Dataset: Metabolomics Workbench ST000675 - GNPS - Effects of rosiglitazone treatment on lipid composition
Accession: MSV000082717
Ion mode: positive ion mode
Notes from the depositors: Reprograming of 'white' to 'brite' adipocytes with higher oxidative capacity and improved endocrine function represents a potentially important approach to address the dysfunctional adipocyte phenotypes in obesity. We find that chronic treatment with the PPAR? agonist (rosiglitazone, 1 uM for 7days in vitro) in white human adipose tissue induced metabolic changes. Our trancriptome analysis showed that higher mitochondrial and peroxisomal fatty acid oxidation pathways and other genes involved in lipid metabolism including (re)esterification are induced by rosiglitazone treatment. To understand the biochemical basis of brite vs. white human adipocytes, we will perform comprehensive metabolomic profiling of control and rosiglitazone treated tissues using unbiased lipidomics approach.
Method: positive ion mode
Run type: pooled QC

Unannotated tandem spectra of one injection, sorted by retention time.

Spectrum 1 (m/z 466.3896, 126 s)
135.1184 | 0.11; 149.1319 | 0.14; 225.0638 | 0.14; 279.2393 | 0.30; 283.0628 | 0.12; 395.3204 | 0.14; 395.3400 | 0.14; 403.3594 | 0.99; 413.3448 | 0.81; 423.2865 | 0.24; 431.0596 | 0.19; 431.3484 | 1.00; 449.3668 | 0.72; 449.3857 | 0.10

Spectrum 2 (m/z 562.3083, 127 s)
74.1009 | 0.40; 119.0865 | 0.20; 162.9598 | 0.35; 338.2551 | 0.05; 341.3120 | 0.13; 420.0752 | 0.06; 502.0871 | 0.05; 502.2782 | 0.41; 503.2549 | 1.00; 503.2845 | 0.16; 506.2910 | 0.36; 527.4128 | 0.20; 531.2582 | 0.10; 531.2847 | 0.50

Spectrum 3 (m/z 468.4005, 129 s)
319.2656 | 0.07; 327.2946 | 0.07; 343.0268 | 0.14; 387.3557 | 0.07; 389.3388 | 0.07; 391.3605 | 0.26; 397.3528 | 0.15; 405.3680 | 0.15; 415.3331 | 0.12; 415.3549 | 1.00; 433.3573 | 0.23; 433.3741 | 0.39; 451.3832 | 0.72; 468.4012 | 0.53

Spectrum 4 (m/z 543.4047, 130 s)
59.0639 | 0.01; 247.1588 | 0.03; 484.2516 | 0.05; 543.4008 | 1.00

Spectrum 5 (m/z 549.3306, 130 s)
119.0860 | 0.25; 120.0892 | 0.09; 133.0643 | 0.05; 134.0678 | 0.02; 263.1283 | 0.04; 264.1336 | 0.04; 308.1270 | 0.03; 397.2014 | 0.04; 398.2046 | 0.10; 411.1807 | 0.03; 412.1817 | 0.04; 532.2785 | 1.00

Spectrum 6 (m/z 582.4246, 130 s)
184.0728 | 0.40; 506.3694 | 0.03; 524.3707 | 1.00; 582.4322 | 0.12

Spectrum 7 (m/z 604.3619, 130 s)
74.0994 | 0.09; 146.9874 | 0.02; 341.3102 | 0.12; 487.2795 | 0.72; 546.3357 | 0.37; 546.3568 | 0.36; 546.3738 | 0.06; 604.3661 | 1.00

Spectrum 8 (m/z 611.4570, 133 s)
184.0747 | 0.07; 279.2359 | 0.06; 280.2381 | 0.08; 295.1946 | 1.00; 295.2274 | 0.04; 355.2148 | 0.06; 524.3710 | 0.26; 551.4308 | 0.79; 553.2673 | 0.03; 558.4624 | 0.11; 576.4703 | 0.18; 594.4593 | 0.04; 594.4813 | 0.08; 611.4524 | 0.09

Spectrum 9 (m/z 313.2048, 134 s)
65.0423 | 0.02; 91.0569 | 0.49; 121.0264 | 0.03; 149.0246 | 0.45; 205.0850 | 0.15; 295.1946 | 1.00; 313.2056 | 0.10

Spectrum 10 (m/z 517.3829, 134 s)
237.1458 | 0.17; 239.1605 | 0.01; 271.2111 | 0.05; 405.1088 | 0.10; 405.1337 | 0.10; 461.1699 | 0.03; 461.1855 | 0.25; 517.3843 | 1.00

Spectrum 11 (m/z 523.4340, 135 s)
59.0635 | 0.41; 125.0015 | 0.04; 167.0663 | 0.10; 184.0719 | 0.70; 185.0786 | 0.22; 463.2631 | 0.09; 505.4301 | 0.36; 523.4287 | 1.00

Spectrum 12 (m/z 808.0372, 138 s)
487.2761 | 0.21; 546.3532 | 1.00; 808.0354 | 0.30

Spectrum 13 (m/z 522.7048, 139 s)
184.0793 | 1.00; 339.2871 | 0.15; 469.4061 | 0.81; 504.4142 | 0.37; 505.4212 | 0.19

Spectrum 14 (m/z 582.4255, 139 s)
104.1078 | 0.03; 184.0733 | 0.11; 506.3618 | 0.07; 524.3713 | 1.00; 582.4257 | 0.10

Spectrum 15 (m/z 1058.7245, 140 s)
184.0773 | 0.01; 487.2716 | 0.03; 524.3688 | 0.13; 525.3666 | 0.01; 526.3744 | 0.01; 538.3831 | 0.02; 546.3526 | 0.11; 797.0428 | 0.02; 980.6588 | 0.01; 1047.7301 | 0.46; 1048.7415 | 0.02; 1058.7201 | 1.00

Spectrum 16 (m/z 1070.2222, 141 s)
487.2782 | 0.33; 488.2843 | 0.03; 538.3785 | 0.03; 546.3522 | 1.00; 547.3538 | 0.17; 805.0305 | 0.03; 1070.2114 | 0.53

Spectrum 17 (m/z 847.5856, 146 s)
184.0688 | 0.12; 184.0781 | 0.39; 546.3433 | 0.68; 547.3728 | 0.41; 763.4686 | 0.48; 787.3633 | 0.24; 788.4410 | 0.49; 829.5432 | 1.00

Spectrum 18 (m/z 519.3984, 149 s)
239.1588 | 0.17; 239.1693 | 0.03; 460.2577 | 0.07; 501.3867 | 0.05; 519.3990 | 1.00

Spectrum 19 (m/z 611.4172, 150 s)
280.2418 | 0.04; 282.0439 | 0.06; 355.0757 | 0.02; 356.0729 | 0.09; 526.2999 | 0.06; 576.4705 | 0.16; 594.4772 | 0.02; 611.4178 | 1.00

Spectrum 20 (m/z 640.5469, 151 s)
340.0373 | 0.06; 395.0895 | 0.10; 459.1941 | 0.05; 520.2733 | 0.04; 526.1898 | 0.06; 527.1843 | 0.19; 528.1944 | 0.21; 577.4894 | 0.14; 582.2462 | 0.04; 583.2521 | 0.33; 584.2574 | 1.00; 623.3051 | 0.03; 623.3249 | 0.08; 640.5449 | 0.43

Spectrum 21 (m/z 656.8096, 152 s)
337.0241 | 0.02; 395.0922 | 0.02; 525.1829 | 0.04; 526.1789 | 0.02; 527.1877 | 0.08; 581.2457 | 0.11; 582.2461 | 0.10; 583.2500 | 0.36; 637.3008 | 0.32; 638.3141 | 0.03; 639.3124 | 1.00; 654.3408 | 0.04; 656.8091 | 0.07

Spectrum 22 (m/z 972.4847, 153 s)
525.1765 | 0.02; 581.2409 | 0.18; 637.3062 | 1.00; 638.3110 | 0.04; 654.3348 | 0.23; 972.4821 | 0.18

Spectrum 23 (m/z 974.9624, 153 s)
581.2462 | 0.17; 582.2435 | 0.05; 637.3062 | 1.00; 638.3062 | 0.14; 639.3142 | 0.10; 640.3170 | 0.04; 654.3306 | 0.17; 656.3522 | 0.02; 656.8007 | 0.02; 659.2830 | 0.80; 660.2877 | 0.03; 974.9575 | 0.63

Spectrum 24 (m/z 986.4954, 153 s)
525.1765 | 0.07; 581.2484 | 0.17; 637.3105 | 1.00; 654.3350 | 0.23; 660.2893 | 0.07; 675.2528 | 0.02; 682.3659 | 0.80; 683.3825 | 0.02; 986.5042 | 0.31

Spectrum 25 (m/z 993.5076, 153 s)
581.2438 | 0.35; 637.2957 | 1.00; 637.3157 | 0.49; 638.2926 | 0.17; 638.3189 | 0.32; 654.3322 | 0.40; 655.3547 | 0.22; 695.3366 | 0.21; 695.3638 | 0.39; 696.3613 | 0.85; 696.3916 | 0.40; 933.5017 | 0.11; 948.6077 | 0.12; 993.4988 | 0.50

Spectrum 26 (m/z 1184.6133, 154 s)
119.0857 | 0.03; 397.2004 | 0.05; 411.1809 | 0.03; 531.2740 | 1.00; 548.3004 | 0.13; 637.3011 | 0.06; 1184.5969 | 0.38

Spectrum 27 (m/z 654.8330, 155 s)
337.0241 | 0.05; 393.0877 | 0.05; 469.1186 | 0.03; 525.1815 | 0.17; 581.2435 | 0.58; 582.2484 | 0.05; 637.3062 | 1.00; 638.3118 | 0.15

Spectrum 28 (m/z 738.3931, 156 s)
100.1109 | 0.03; 101.1084 | 0.03; 102.0913 | 0.07; 102.1289 | 0.39; 393.0821 | 0.02; 525.1821 | 0.10; 581.2440 | 0.45; 637.3070 | 1.00; 659.2833 | 0.06

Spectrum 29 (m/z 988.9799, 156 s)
582.2347 | 0.07; 584.2536 | 0.03; 637.3059 | 0.06; 638.3064 | 0.08; 639.2881 | 0.06; 654.3206 | 0.03; 659.2823 | 1.00; 682.3174 | 0.02; 682.3696 | 0.60; 683.3649 | 0.02; 684.3833 | 0.04; 988.9744 | 0.67

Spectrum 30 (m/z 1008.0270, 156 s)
88.1126 | 0.05; 581.2432 | 0.16; 582.2461 | 0.07; 637.3035 | 1.00; 638.3026 | 0.49; 654.3300 | 0.19; 655.3324 | 0.11; 696.3923 | 0.08; 724.3685 | 0.08; 724.4136 | 0.42; 725.3942 | 0.14; 725.4205 | 0.17; 1008.0129 | 0.15; 1008.0378 | 0.07

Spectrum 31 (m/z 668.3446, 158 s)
525.1909 | 0.10; 581.2465 | 0.42; 637.3074 | 1.00; 651.3609 | 0.02; 654.3198 | 0.04; 654.3452 | 0.17; 659.2797 | 0.03; 668.3495 | 0.24

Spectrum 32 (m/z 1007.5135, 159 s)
369.3082 | 0.08; 581.2513 | 0.24; 637.3137 | 1.00; 654.3184 | 0.13; 659.2938 | 0.11; 682.3654 | 0.25; 695.3583 | 0.22; 696.3868 | 0.13; 724.4183 | 0.74; 736.2823 | 0.09; 737.2805 | 0.16; 947.5340 | 0.56; 976.4806 | 0.06; 1007.5184 | 0.26

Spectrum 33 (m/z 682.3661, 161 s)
337.0242 | 0.01; 525.1799 | 0.03; 581.2462 | 0.11; 637.3062 | 0.20; 682.3643 | 1.00

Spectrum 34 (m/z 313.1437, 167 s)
65.0421 | 0.04; 91.0557 | 0.71; 149.0229 | 1.00; 205.0838 | 0.17; 313.1457 | 0.33

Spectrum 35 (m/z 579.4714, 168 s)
59.0653 | 0.10; 120.0902 | 0.07; 121.0992 | 0.04; 245.2467 | 0.02; 264.1415 | 0.02; 519.2383 | 0.08; 519.2613 | 0.03; 533.2784 | 0.07; 534.2878 | 0.21; 543.4778 | 0.03; 561.4704 | 0.03; 561.4856 | 0.13; 561.5109 | 0.04; 579.4785 | 1.00

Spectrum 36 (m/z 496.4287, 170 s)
104.1047 | 0.31; 184.0741 | 1.00; 355.3086 | 0.12; 443.3940 | 0.55; 478.3431 | 0.53

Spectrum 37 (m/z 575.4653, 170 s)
271.2086 | 0.08; 279.1158 | 0.08; 321.0294 | 0.07; 335.1809 | 0.13; 377.0762 | 0.03; 377.0983 | 0.21; 433.1548 | 1.00; 447.3422 | 0.17; 447.3585 | 0.10; 519.1273 | 0.11; 557.4503 | 0.44; 575.4701 | 0.84

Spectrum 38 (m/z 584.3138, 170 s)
107.0495 | 0.05; 159.0800 | 0.25; 175.0194 | 0.06; 483.1900 | 0.15; 483.2090 | 0.08; 539.2599 | 0.91; 584.3151 | 1.00

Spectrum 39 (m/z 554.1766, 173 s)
73.0477 | 0.02; 207.0319 | 0.13; 223.0635 | 0.25; 266.9992 | 0.23; 281.0508 | 0.24; 297.0795 | 0.05; 341.0192 | 0.03; 355.0693 | 0.62; 371.1002 | 1.00; 503.1114 | 0.02; 519.1421 | 0.04; 537.1535 | 0.10; 554.1749 | 0.24

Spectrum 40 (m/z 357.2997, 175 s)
73.0481 | 0.97; 252.9348 | 1.00; 252.9730 | 0.53; 265.2437 | 0.41; 267.0035 | 0.48; 267.9995 | 0.21; 268.9979 | 0.55

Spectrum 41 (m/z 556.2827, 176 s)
209.0291 | 0.11; 223.0641 | 0.22; 225.0611 | 0.16; 266.9984 | 0.13; 268.9960 | 0.17; 281.0512 | 0.16; 283.0468 | 0.16; 355.0689 | 0.27; 356.0717 | 0.16; 357.0677 | 0.64; 371.1039 | 0.34; 372.1031 | 0.21; 373.0992 | 1.00; 539.1539 | 0.11

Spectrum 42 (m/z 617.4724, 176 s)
184.0723 | 0.02; 263.2305 | 0.02; 281.2431 | 0.02; 335.1290 | 0.02; 337.2306 | 0.04; 339.2519 | 0.03; 558.1584 | 0.04; 615.5040 | 0.06; 617.4773 | 1.00

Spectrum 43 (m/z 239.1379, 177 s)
105.0354 | 0.05; 163.0754 | 0.21; 180.9781 | 0.19; 239.1365 | 1.00

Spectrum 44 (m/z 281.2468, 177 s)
77.0405 | 0.12; 81.0665 | 0.18; 84.0816 | 0.06; 98.9761 | 0.27; 100.9867 | 0.14; 123.1158 | 0.30; 161.0009 | 0.26; 161.0376 | 0.17; 205.0280 | 0.72; 221.1268 | 0.30; 248.9928 | 1.00; 265.0267 | 0.98

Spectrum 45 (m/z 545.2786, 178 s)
165.0325 | 0.05; 183.0406 | 0.19; 229.0026 | 0.44; 379.1039 | 0.16; 417.1614 | 0.02; 435.1690 | 1.00; 545.2770 | 0.23

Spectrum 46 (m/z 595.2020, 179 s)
59.0631 | 0.27; 195.1385 | 0.02; 406.3716 | 0.01; 559.4738 | 0.24; 560.4533 | 0.11; 577.4810 | 0.08; 595.2007 | 1.00

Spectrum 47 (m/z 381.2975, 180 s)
172.9403 | 0.11; 258.9790 | 0.12; 260.9531 | 0.03; 339.2100 | 0.07; 381.2968 | 1.00

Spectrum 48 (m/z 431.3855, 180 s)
95.0882 | 0.07; 127.0761 | 0.11; 163.1505 | 0.06; 193.1597 | 0.13; 226.1857 | 0.04; 244.1937 | 0.30; 431.3884 | 1.00

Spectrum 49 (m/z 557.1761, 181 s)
223.0678 | 0.13; 224.0607 | 0.17; 269.0002 | 0.57; 270.0042 | 0.14; 282.0550 | 0.24; 283.0486 | 0.29; 284.0504 | 0.22; 355.0670 | 0.33; 356.0705 | 0.16; 357.0750 | 0.44; 358.0691 | 0.44; 372.1034 | 0.61; 373.0959 | 0.84; 374.1000 | 1.00

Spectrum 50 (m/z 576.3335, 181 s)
119.0851 | 0.32; 133.0630 | 0.08; 135.0832 | 0.03; 263.1275 | 0.11; 279.1317 | 0.02; 307.1228 | 0.03; 397.1986 | 0.16; 402.9722 | 0.06; 411.1789 | 0.09; 531.2722 | 1.00; 576.3325 | 0.50

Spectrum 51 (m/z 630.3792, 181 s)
83.0873 | 0.02; 100.1122 | 0.19; 119.0880 | 0.12; 235.1443 | 0.07; 263.1361 | 0.09; 355.0724 | 0.06; 397.1875 | 0.07; 531.2715 | 0.75; 595.1147 | 0.08; 630.3763 | 1.00

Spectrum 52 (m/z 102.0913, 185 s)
58.0690 | 0.09; 60.0477 | 0.95; 60.0837 | 0.16; 61.0711 | 0.03; 72.0848 | 0.02; 74.0992 | 0.05; 102.0938 | 1.00

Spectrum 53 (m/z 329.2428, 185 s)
80.9732 | 0.01; 98.9859 | 0.13; 174.9903 | 0.06; 176.9929 | 0.05; 181.0540 | 0.01; 251.0048 | 0.01; 252.9786 | 0.01; 253.0008 | 0.10; 312.1601 | 0.02; 329.2424 | 1.00

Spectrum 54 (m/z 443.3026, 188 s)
309.2088 | 0.36; 323.2278 | 1.00; 325.2311 | 0.03; 341.2218 | 0.02; 341.2337 | 0.03; 383.2505 | 0.13; 383.2778 | 0.05

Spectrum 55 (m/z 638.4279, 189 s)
59.0627 | 0.30; 59.0717 | 0.05; 525.1940 | 0.18; 526.1751 | 0.18; 526.2036 | 0.22; 581.2665 | 0.19; 582.2324 | 0.09; 582.2546 | 0.47; 593.3704 | 0.43; 621.3068 | 1.00

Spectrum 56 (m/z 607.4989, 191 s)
323.2272 | 1.00; 341.2193 | 0.08; 367.2853 | 0.04; 571.4576 | 0.05; 607.4939 | 0.83

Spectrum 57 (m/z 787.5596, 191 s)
309.2101 | 0.27; 383.2450 | 0.03; 383.2571 | 0.04; 443.2647 | 1.00; 443.3187 | 0.03; 503.1825 | 0.11; 635.4733 | 0.05; 653.4833 | 0.19; 667.5182 | 0.11; 667.5339 | 0.04; 727.4668 | 0.07; 727.5394 | 0.37; 785.0377 | 0.06; 787.5612 | 0.85

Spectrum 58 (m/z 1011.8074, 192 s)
309.2100 | 0.03; 383.2398 | 0.04; 653.5190 | 0.06; 667.5187 | 0.87; 727.5152 | 0.03; 727.5500 | 0.11; 951.7014 | 0.02; 1011.8120 | 1.00

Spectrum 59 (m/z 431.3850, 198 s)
228.1975 | 0.39; 244.1990 | 0.80; 244.2542 | 1.00

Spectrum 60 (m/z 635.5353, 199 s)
59.0622 | 0.08; 59.0688 | 0.01; 97.0787 | 0.02; 184.0813 | 0.02; 299.1470 | 0.03; 355.2157 | 0.16; 635.5380 | 1.00

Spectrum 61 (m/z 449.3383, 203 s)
59.0632 | 0.48; 336.9959 | 0.12; 449.3352 | 1.00

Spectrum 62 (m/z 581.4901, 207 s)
59.0621 | 0.09; 527.4822 | 0.05; 545.4904 | 0.15; 581.4863 | 1.00

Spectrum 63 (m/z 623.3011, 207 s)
59.0623 | 0.09; 59.0679 | 0.02; 623.3082 | 1.00

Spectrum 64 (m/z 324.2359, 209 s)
69.0749 | 0.05; 95.0873 | 0.01; 112.0757 | 0.18; 123.1195 | 0.08; 139.0149 | 0.07; 146.0634 | 0.22; 155.0856 | 0.01; 179.1797 | 0.02; 201.0482 | 0.20; 223.1089 | 0.03; 279.0965 | 0.13; 324.2345 | 1.00

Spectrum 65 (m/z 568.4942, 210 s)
253.2156 | 0.14; 265.2175 | 0.11; 279.2319 | 0.54; 415.3704 | 0.14; 473.4279 | 0.30; 479.4145 | 0.11; 487.4416 | 0.23; 497.4374 | 0.38; 515.4432 | 0.39; 523.4344 | 0.12; 533.4520 | 1.00; 533.4772 | 0.46; 551.4631 | 0.76; 568.4964 | 0.83

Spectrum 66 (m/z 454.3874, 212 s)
221.2305 | 0.04; 401.3431 | 0.21; 413.2691 | 1.00; 419.3507 | 0.17; 454.3864 | 0.24

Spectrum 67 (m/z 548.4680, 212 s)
119.0856 | 0.22; 133.0624 | 0.05; 243.1045 | 0.04; 251.2026 | 0.25; 263.1245 | 0.09; 279.2338 | 0.19; 365.2902 | 0.06; 397.2036 | 0.14; 428.3580 | 0.10; 489.2453 | 0.09; 531.2733 | 1.00; 531.4250 | 0.26; 531.4564 | 0.09; 548.4679 | 0.55

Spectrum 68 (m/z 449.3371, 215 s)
59.0638 | 0.42; 153.1294 | 0.04; 366.1850 | 0.10; 449.3396 | 1.00

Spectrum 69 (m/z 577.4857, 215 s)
277.2269 | 0.09; 279.2365 | 0.18; 280.2354 | 0.06; 405.3772 | 0.11; 413.2785 | 0.07; 419.3836 | 0.11; 523.4497 | 0.15; 532.3083 | 0.05; 541.4587 | 0.13; 542.4474 | 0.05; 559.4678 | 0.79; 560.2968 | 0.05; 560.4807 | 0.44; 577.4860 | 1.00

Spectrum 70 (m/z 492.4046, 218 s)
102.1291 | 0.47; 251.0442 | 0.23; 251.0586 | 0.10; 307.1069 | 0.38; 341.0222 | 0.07; 363.1734 | 0.90; 369.0160 | 0.08; 391.2840 | 0.14; 399.0652 | 0.07; 411.0978 | 0.15; 419.2326 | 0.61; 429.0878 | 0.17; 475.2956 | 1.00; 492.4111 | 0.39

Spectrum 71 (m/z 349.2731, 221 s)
266.1175 | 0.07; 296.9160 | 0.05; 314.9292 | 0.06; 349.2681 | 1.00

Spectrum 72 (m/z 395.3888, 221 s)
123.1171 | 0.05; 127.0888 | 0.10; 149.0212 | 0.13; 151.0274 | 0.03; 294.1432 | 0.11; 311.2015 | 0.15; 395.3837 | 1.00

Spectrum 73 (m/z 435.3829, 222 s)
84.0814 | 0.01; 119.0929 | 0.05; 127.0920 | 0.05; 270.9768 | 0.05; 352.1984 | 0.15; 352.2167 | 0.02; 375.1707 | 0.02; 417.3624 | 0.44; 435.3855 | 1.00

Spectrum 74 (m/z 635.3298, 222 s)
205.0367 | 0.04; 219.1709 | 0.05; 223.0579 | 0.04; 271.2034 | 0.07; 297.1203 | 0.03; 353.1948 | 0.02; 467.1332 | 0.06; 523.1810 | 0.04; 523.2051 | 0.29; 579.2656 | 0.53; 635.3281 | 1.00

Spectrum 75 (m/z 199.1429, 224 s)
54.9874 | 0.12; 57.9435 | 0.09; 74.0984 | 0.08; 97.9895 | 0.05; 98.9605 | 0.45; 98.9786 | 0.27; 113.9843 | 0.07; 115.0865 | 0.07; 116.9492 | 0.30; 138.9640 | 0.04; 157.9729 | 1.00; 180.9826 | 0.12; 181.1127 | 0.09; 199.1425 | 0.22

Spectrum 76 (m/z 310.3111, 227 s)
88.1142 | 0.02; 101.0617 | 0.02; 149.0255 | 0.02; 166.1209 | 0.02; 209.0837 | 0.01; 209.1184 | 0.04; 227.1114 | 0.01; 237.1130 | 0.06; 250.2334 | 0.01; 268.1285 | 0.02; 269.1254 | 0.02; 275.1568 | 0.02; 293.1734 | 0.25; 310.3111 | 1.00

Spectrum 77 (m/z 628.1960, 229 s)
207.0322 | 0.10; 223.0634 | 0.23; 241.0739 | 0.03; 266.9993 | 0.24; 281.0517 | 0.23; 297.0815 | 0.08; 341.0194 | 0.20; 355.0705 | 0.94; 371.1014 | 1.00; 429.0892 | 0.15; 445.1225 | 0.26; 593.1571 | 0.08; 611.1750 | 0.06; 628.1953 | 0.58

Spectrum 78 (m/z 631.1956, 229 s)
266.9984 | 0.12; 268.0028 | 0.13; 283.0486 | 0.13; 355.0726 | 0.22; 356.0723 | 0.41; 357.0690 | 0.51; 358.0666 | 0.53; 371.1040 | 0.21; 372.1031 | 0.39; 373.0994 | 0.48; 374.1009 | 0.56; 432.0882 | 0.16; 448.1203 | 0.25; 631.1903 | 1.00

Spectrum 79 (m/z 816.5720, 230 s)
184.0726 | 0.11; 185.0800 | 0.01; 676.4616 | 0.01; 716.4897 | 0.02; 798.5637 | 0.12; 816.5711 | 1.00

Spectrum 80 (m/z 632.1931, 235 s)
224.0651 | 0.16; 225.0662 | 0.21; 269.0075 | 0.32; 283.0427 | 0.19; 357.0722 | 0.26; 358.0691 | 0.50; 371.0990 | 0.23; 373.0902 | 0.38; 373.1079 | 0.21; 374.1060 | 0.16; 375.0957 | 0.57; 449.1100 | 0.28; 597.1523 | 0.37; 632.1902 | 1.00

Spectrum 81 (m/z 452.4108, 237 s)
57.0754 | 0.02; 59.0655 | 0.13; 89.0613 | 0.02; 149.0221 | 0.04; 174.1490 | 0.10; 365.2307 | 0.04; 399.3561 | 0.15; 417.3396 | 0.04; 417.3777 | 1.00; 435.3542 | 0.14; 435.3636 | 0.05; 435.3867 | 0.57; 452.4172 | 0.09

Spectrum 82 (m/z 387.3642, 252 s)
59.0647 | 0.21; 59.0900 | 0.04; 74.0978 | 0.12; 156.0643 | 0.06; 173.1261 | 0.33; 173.1343 | 0.11; 215.1433 | 0.10; 222.9471 | 0.05; 229.1015 | 0.03; 244.0878 | 0.08; 280.9522 | 0.06; 327.0757 | 1.00; 328.0960 | 0.03; 328.1843 | 0.26

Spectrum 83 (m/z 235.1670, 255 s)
57.0707 | 0.09; 57.0777 | 0.05; 98.9766 | 0.36; 179.1078 | 1.00; 218.1079 | 0.18

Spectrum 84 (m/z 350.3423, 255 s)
113.0630 | 0.02; 154.0943 | 0.03; 350.3411 | 1.00

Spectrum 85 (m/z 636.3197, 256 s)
117.0097 | 0.05; 477.1656 | 0.04; 563.2286 | 0.04; 589.2906 | 0.14; 619.2769 | 0.35; 619.3007 | 1.00; 619.3542 | 0.03

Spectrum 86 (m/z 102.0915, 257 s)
58.0680 | 0.08; 60.0485 | 0.84; 60.0846 | 0.15; 72.0837 | 0.02; 74.1001 | 0.08; 102.0934 | 1.00

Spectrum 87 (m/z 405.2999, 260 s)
71.0857 | 0.32; 85.1028 | 0.11; 127.1430 | 0.07; 149.0266 | 0.54; 152.9048 | 0.04; 238.9200 | 0.33; 279.1638 | 0.10; 280.1162 | 0.15; 284.9474 | 0.20; 300.9523 | 0.10; 322.1444 | 0.11; 322.2255 | 0.22; 360.9962 | 0.17; 405.3047 | 1.00

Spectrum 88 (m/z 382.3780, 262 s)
59.0647 | 1.00; 88.1116 | 0.58; 100.1092 | 0.15; 197.1310 | 0.41; 213.1338 | 0.43; 365.1760 | 0.14; 365.2933 | 0.56

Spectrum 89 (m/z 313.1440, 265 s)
91.0565 | 0.79; 121.0308 | 0.09; 149.0216 | 1.00; 205.0856 | 0.34; 313.1458 | 0.11

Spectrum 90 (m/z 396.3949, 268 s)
59.0632 | 1.00; 253.0484 | 0.09; 396.3948 | 0.69

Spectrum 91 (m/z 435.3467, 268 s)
84.0849 | 0.04; 153.0456 | 0.05; 153.0570 | 0.23; 179.1080 | 0.14; 195.0962 | 0.09; 237.1512 | 0.13; 256.9644 | 0.07; 295.1997 | 0.32; 352.1618 | 0.12; 379.2833 | 0.12; 418.1673 | 0.45; 435.3463 | 1.00
